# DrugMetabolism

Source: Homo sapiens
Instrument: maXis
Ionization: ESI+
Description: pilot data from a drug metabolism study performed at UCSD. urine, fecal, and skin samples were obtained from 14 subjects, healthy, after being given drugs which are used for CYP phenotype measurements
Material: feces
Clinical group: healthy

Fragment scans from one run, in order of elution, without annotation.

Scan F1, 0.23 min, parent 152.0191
[76.0710,0.589], [77.0725,0.057], [86.0589,0.046], [108.0759,0.044], [110.0055,0.035], [127.0416,0.037], [128.0160,0.266], [129.0253,0.090], [137.0251,0.038], [152.0195,1.000]

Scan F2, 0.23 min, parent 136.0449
[136.0443,1.000], [136.0666,0.191], [136.0952,0.032]

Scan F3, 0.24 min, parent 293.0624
[84.0779,0.049], [114.0632,0.131], [120.0720,0.038], [165.0658,0.047], [203.0543,0.039], [257.1125,0.045], [273.1443,0.043], [275.1681,0.042], [291.1405,0.034], [293.0644,1.000]

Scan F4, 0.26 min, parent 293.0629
[114.0635,0.211], [182.0725,0.050], [189.0173,0.056], [203.0591,0.050], [230.1418,0.050], [274.1437,0.068], [277.1040,0.053], [291.1341,0.095], [291.1616,0.073], [293.0616,1.000]

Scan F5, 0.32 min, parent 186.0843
[90.0494,0.078], [116.0508,0.122], [123.0506,0.078], [142.0173,0.088], [153.0505,0.085], [157.0580,0.088], [158.0875,0.091], [162.1260,0.091], [169.0540,0.097], [186.0865,1.000]

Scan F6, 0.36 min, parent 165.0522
[119.0481,0.288], [123.0433,0.350], [127.0178,0.238], [142.0174,0.188], [142.0334,0.206], [142.9980,0.194], [147.0163,0.175], [147.0456,0.619], [151.0428,0.162], [165.0528,1.000]

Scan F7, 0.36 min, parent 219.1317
[86.0897,0.359], [112.0763,0.188], [114.0485,0.171], [148.0608,0.265], [173.1278,0.371], [179.0201,0.212], [198.0954,0.218], [201.1191,0.412], [217.1362,0.177], [219.1310,1.000]

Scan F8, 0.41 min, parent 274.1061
[131.0468,0.035], [154.9955,0.037], [185.0858,0.048], [187.1123,0.040], [215.0903,0.209], [218.9783,0.048], [241.1275,0.044], [258.0807,0.044], [258.1376,0.056], [274.1057,1.000]

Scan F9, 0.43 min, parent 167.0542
[79.0511,0.098], [84.9559,0.142], [89.0559,0.171], [102.9636,0.066], [124.0394,0.075], [125.9781,0.052], [140.9823,0.055], [146.0436,0.084], [151.0860,0.104], [167.0526,1.000]

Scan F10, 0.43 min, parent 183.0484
[89.9417,0.050], [114.0268,0.036], [122.0592,0.038], [131.9695,0.066], [136.1211,0.066], [155.0517,0.108], [159.9640,0.126], [163.1242,0.038], [166.0546,0.068], [183.0481,1.000]

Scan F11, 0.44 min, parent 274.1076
[85.0233,0.057], [116.0673,0.032], [149.0544,0.038], [172.0721,0.032], [200.0724,0.065], [214.1076,0.030], [215.0927,0.262], [216.0949,0.075], [242.1163,0.030], [274.1070,1.000]

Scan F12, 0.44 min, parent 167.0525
[84.9557,0.040], [120.0756,0.058], [123.0422,0.058], [124.0490,0.058], [125.9826,0.098], [141.0246,0.054], [143.9950,0.103], [157.0075,0.060], [167.0535,1.000]

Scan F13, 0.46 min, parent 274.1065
[105.0329,0.040], [131.0778,0.039], [149.0628,0.052], [156.0749,0.103], [215.0912,0.093], [229.0665,0.045], [246.0998,0.042], [255.1125,0.049], [272.1546,0.046], [274.1059,1.000]

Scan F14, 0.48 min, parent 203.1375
[86.0908,1.000], [141.0973,0.427], [144.0772,0.676], [162.1030,0.456], [164.0463,0.441], [175.1173,1.000], [184.0489,0.735], [186.0763,0.868], [186.1102,0.397], [203.1403,0.544]

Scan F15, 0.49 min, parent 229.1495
[111.0313,0.028], [137.0596,0.028], [142.0821,0.049], [149.0598,0.119], [160.0444,0.028], [166.0736,0.028], [170.0780,0.043], [193.0947,0.040], [211.0956,0.034], [229.1525,1.000]

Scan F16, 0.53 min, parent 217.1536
[84.0437,0.090], [129.0988,0.118], [143.9929,0.087], [171.0780,0.087], [171.1139,0.101], [171.1418,0.202], [173.0666,0.081], [199.1087,0.116], [215.0185,0.084], [217.1528,1.000]

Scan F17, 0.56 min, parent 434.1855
[141.0545,0.057], [147.0780,0.073], [166.0879,0.060], [286.1657,0.064], [308.0974,0.064], [318.1295,0.066], [323.1563,0.064], [390.1745,0.057], [415.1745,0.062], [434.1853,1.000]

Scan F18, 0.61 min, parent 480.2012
[149.0524,0.147], [150.0628,0.084], [166.0835,1.000], [168.0567,0.098], [217.0440,0.103], [272.1053,0.115], [302.1166,0.079], [337.1035,0.076], [353.1669,0.086], [477.1524,0.079]

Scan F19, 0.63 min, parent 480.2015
[120.0772,0.360], [154.9708,0.071], [166.0856,1.000], [167.0570,0.115], [167.0865,0.110], [245.9373,0.065], [301.9951,0.075], [344.0959,0.083], [455.0518,0.065], [478.2079,0.117]

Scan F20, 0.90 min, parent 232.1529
[85.0215,0.077], [86.0285,0.068], [87.0913,0.053], [117.0039,0.075], [142.0860,0.068], [164.9211,0.055], [173.0758,0.103], [187.1388,0.055], [217.1056,0.055], [232.1500,1.000]

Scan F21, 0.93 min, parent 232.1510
[85.0249,0.346], [116.0640,0.065], [160.0754,0.067], [170.0997,0.061], [173.0773,0.152], [181.0439,0.065], [188.1151,0.098], [190.1556,0.065], [194.0316,0.065], [232.1538,1.000]

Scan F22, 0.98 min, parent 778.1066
[154.1219,0.078], [157.0803,1.000], [158.0849,0.170], [425.9906,0.080], [499.9437,0.075], [512.5775,0.066], [580.1152,0.066], [644.0088,0.114], [685.5473,0.075], [758.9050,0.078]

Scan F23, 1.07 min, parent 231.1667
[86.0919,1.000], [87.0924,0.100], [117.0134,0.120], [176.0584,0.136], [193.0289,0.132], [209.0921,0.136], [211.0502,0.156], [215.0904,0.368], [221.1980,0.184], [231.1691,0.860]

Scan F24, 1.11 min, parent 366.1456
[120.0782,0.583], [132.0989,0.611], [151.0896,0.556], [162.9973,0.583], [231.1739,0.583], [253.1099,0.722], [277.0536,0.834], [278.8618,0.972], [293.0948,1.000], [296.3698,0.861]

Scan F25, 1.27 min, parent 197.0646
[113.9858,0.028], [121.0232,0.128], [134.0936,0.064], [138.9615,0.046], [140.0410,0.101], [150.0025,0.046], [153.0751,0.025], [171.0244,0.032], [197.0634,1.000]

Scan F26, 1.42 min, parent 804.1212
[183.0966,1.000], [184.0999,0.217], [185.1033,0.141], [357.8285,0.070], [399.1722,0.113], [560.1099,0.068], [580.6704,0.079], [644.0255,0.127], [664.4108,0.068], [723.9666,0.076]

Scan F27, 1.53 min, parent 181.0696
[124.0448,0.209], [135.0523,0.038], [141.9615,0.055], [142.0544,0.036], [151.9895,0.032], [155.0723,0.032], [159.9653,0.069], [171.0834,0.048], [177.9775,0.034], [181.0684,1.000]

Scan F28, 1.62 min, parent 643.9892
[301.0304,1.000], [454.2509,1.000], [484.6875,0.741], [500.8706,1.000], [560.8862,0.852], [602.0289,0.777], [606.3981,0.815], [624.1288,0.815], [641.9993,0.852], [642.2759,0.777]

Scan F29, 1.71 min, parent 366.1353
[99.0790,0.352], [206.1151,0.408], [242.9273,0.296], [243.0990,0.296], [251.1553,0.380], [260.9342,0.310], [305.0476,0.324], [312.1090,0.493], [322.1388,0.380], [366.1355,1.000]

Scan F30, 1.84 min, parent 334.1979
[149.0568,1.000], [150.0584,0.138]

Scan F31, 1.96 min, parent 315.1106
[80.0229,0.048], [90.0586,0.045], [105.0288,0.116], [149.0561,1.000], [150.0596,0.111], [203.0556,0.043], [297.2041,0.058], [313.1704,0.053]

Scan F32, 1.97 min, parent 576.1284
[174.0229,0.087], [180.0673,0.130], [236.0233,0.116], [254.0318,0.126], [261.1090,0.097], [327.0984,0.085], [397.0675,0.511], [398.0719,0.109], [415.0793,1.000], [416.0826,0.208]

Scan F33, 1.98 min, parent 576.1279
[174.0202,0.049], [180.0634,0.051], [192.0325,0.051], [218.0154,0.094], [236.0243,0.067], [254.0374,0.087], [397.0738,0.255], [415.0809,1.000], [416.0815,0.115], [417.0977,0.057]

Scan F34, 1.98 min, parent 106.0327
[95.0535,0.143], [106.0320,1.000]

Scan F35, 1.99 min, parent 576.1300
[174.0221,0.049], [218.0121,0.076], [236.0191,0.090], [254.0306,0.161], [327.1031,0.117], [397.0702,0.449], [398.0766,0.090], [415.0806,1.000], [416.0849,0.230], [433.0882,0.046]

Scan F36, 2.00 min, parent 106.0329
[81.0275,0.078], [106.0312,1.000]

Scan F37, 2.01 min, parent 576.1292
[174.0095,0.058], [254.0327,0.105], [327.0990,0.097], [358.0662,0.085], [397.0698,0.506], [398.0675,0.056], [415.0811,1.000], [416.0871,0.219], [433.0963,0.062], [573.2302,0.059]

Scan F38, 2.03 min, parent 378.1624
[148.1105,0.099], [180.0618,0.156], [202.0459,1.000], [202.0921,0.080], [216.0999,0.092], [246.0630,0.066], [247.1434,0.104], [276.0205,0.073], [316.1596,0.069], [376.1639,0.161]

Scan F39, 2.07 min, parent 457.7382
[116.0686,0.151], [175.1229,0.157], [223.0673,0.160], [273.1744,0.169], [321.6812,0.151], [385.2527,0.230], [448.7347,0.355], [449.2314,0.363], [449.7289,0.294], [457.7402,1.000]

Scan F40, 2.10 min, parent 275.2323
[156.1360,1.000], [157.1385,0.146], [181.0509,0.040], [219.0658,0.048], [256.1539,0.048], [275.2328,0.291]

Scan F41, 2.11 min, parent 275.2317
[86.0905,0.075], [110.0659,0.046], [156.1345,1.000], [157.1381,0.169], [205.0959,0.048], [230.0852,0.041], [275.2324,0.478]

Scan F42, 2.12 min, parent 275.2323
[120.0995,0.045], [156.1353,1.000], [157.1368,0.131], [275.2328,0.388]

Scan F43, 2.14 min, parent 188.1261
[99.0762,0.159], [115.1087,0.350], [125.0848,0.042], [142.1198,0.914], [155.0365,0.060], [171.0967,0.067], [181.9531,0.077], [188.1243,1.000]

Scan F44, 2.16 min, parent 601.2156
[287.0988,1.000], [288.1017,0.144], [337.1041,0.378], [338.1098,0.066]

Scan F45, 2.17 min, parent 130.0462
[78.9918,0.043], [83.0540,0.051], [84.0136,0.026], [84.0396,0.500], [84.0753,0.033], [86.0130,0.066], [95.0829,0.049], [124.9979,0.038], [130.0466,1.000]

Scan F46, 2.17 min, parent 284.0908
[89.0591,0.276], [91.0496,0.773], [120.0760,0.670], [130.0448,0.291], [133.0816,0.877], [156.0754,0.798], [225.0683,1.000], [259.0761,0.305], [270.0752,0.271], [277.0840,0.566]

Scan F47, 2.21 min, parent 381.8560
[110.0685,0.378], [117.0652,0.149], [145.0587,0.415], [156.0735,0.602], [328.1653,0.140], [375.8523,0.202], [376.1815,0.262], [377.1815,0.116], [380.1004,0.118], [381.8553,1.000]

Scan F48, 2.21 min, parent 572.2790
[147.1100,0.358], [185.0765,0.300], [225.0697,0.668], [337.1107,0.453], [365.1215,0.237], [371.2218,0.200], [437.1281,0.226], [441.1329,0.205], [569.2112,0.326], [572.2795,1.000]

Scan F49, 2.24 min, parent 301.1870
[86.0913,0.243], [144.0995,0.164], [157.1259,0.199], [170.0743,0.258], [183.1005,0.155], [187.1053,1.000], [187.1406,0.147], [188.1120,0.176], [215.0980,0.173], [274.1895,0.302]

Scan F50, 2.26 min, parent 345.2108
[105.0298,0.110], [163.0704,0.118], [183.1079,0.097], [185.0784,1.000], [186.0822,0.142], [186.1192,0.407], [200.1390,0.308], [214.1188,0.172], [228.1352,0.115], [255.0652,0.100]

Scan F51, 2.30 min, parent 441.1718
[129.0999,0.071], [215.1396,0.054], [228.1322,0.176], [229.1490,0.059], [241.1020,0.085], [263.1332,0.057], [439.1601,0.059], [439.2043,0.062], [439.2663,0.068], [441.1745,1.000]

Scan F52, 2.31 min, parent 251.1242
[105.0277,0.073], [146.0563,0.049], [173.0942,0.046], [192.0804,0.075], [210.0232,0.053], [232.0893,0.053], [234.0795,0.076], [234.1050,0.066], [244.1416,0.047], [251.1254,1.000]

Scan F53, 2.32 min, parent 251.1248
[104.0271,0.065], [105.0299,0.067], [130.0784,0.054], [161.0428,0.067], [162.0237,0.054], [198.1113,0.054], [220.0831,0.095], [232.1014,0.102], [235.0969,0.102], [251.1228,1.000]

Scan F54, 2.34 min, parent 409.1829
[86.0927,0.106], [116.0634,0.081], [279.0385,0.089], [297.0560,0.322], [298.0550,0.109], [322.1311,0.110], [387.1334,0.077], [391.1835,0.092], [407.1902,0.104], [409.1812,1.000]

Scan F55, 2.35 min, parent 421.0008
[85.0245,0.058], [165.0116,0.037], [203.1395,0.038], [221.0153,0.163], [238.9802,0.152], [240.9834,0.116], [310.0027,0.063], [310.9978,0.043], [419.0036,0.819], [421.0002,1.000]

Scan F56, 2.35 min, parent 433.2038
[86.0891,0.058], [101.0651,0.052], [233.1471,0.071], [318.0960,0.064], [343.2030,0.050], [415.1300,0.057], [431.1777,0.060], [431.2230,0.047], [431.2498,0.076], [433.2047,1.000]

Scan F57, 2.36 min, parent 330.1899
[85.0235,0.071], [123.0765,0.077], [136.0722,0.275], [149.0561,0.767], [151.0722,0.130], [152.0668,0.058], [166.0822,0.062], [215.1388,0.065], [328.1425,0.083], [330.1891,1.000]

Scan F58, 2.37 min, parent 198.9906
[81.0271,0.059], [85.0231,1.000], [90.9886,0.182], [121.0018,0.224], [153.0979,0.080], [163.0157,0.059], [176.0147,0.065], [177.1124,0.078], [182.1322,0.063], [198.9873,0.235]

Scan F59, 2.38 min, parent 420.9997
[116.0680,0.114], [221.0198,0.296], [223.0141,0.102], [238.9848,0.166], [240.9839,0.138], [275.1404,0.104], [418.1989,0.122], [419.0042,0.831], [419.1388,0.128], [421.0010,1.000]

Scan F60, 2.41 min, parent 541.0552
[156.0081,0.218], [157.0098,0.043], [271.0299,1.000], [272.0343,0.112], [479.2366,0.069], [539.3270,0.040]
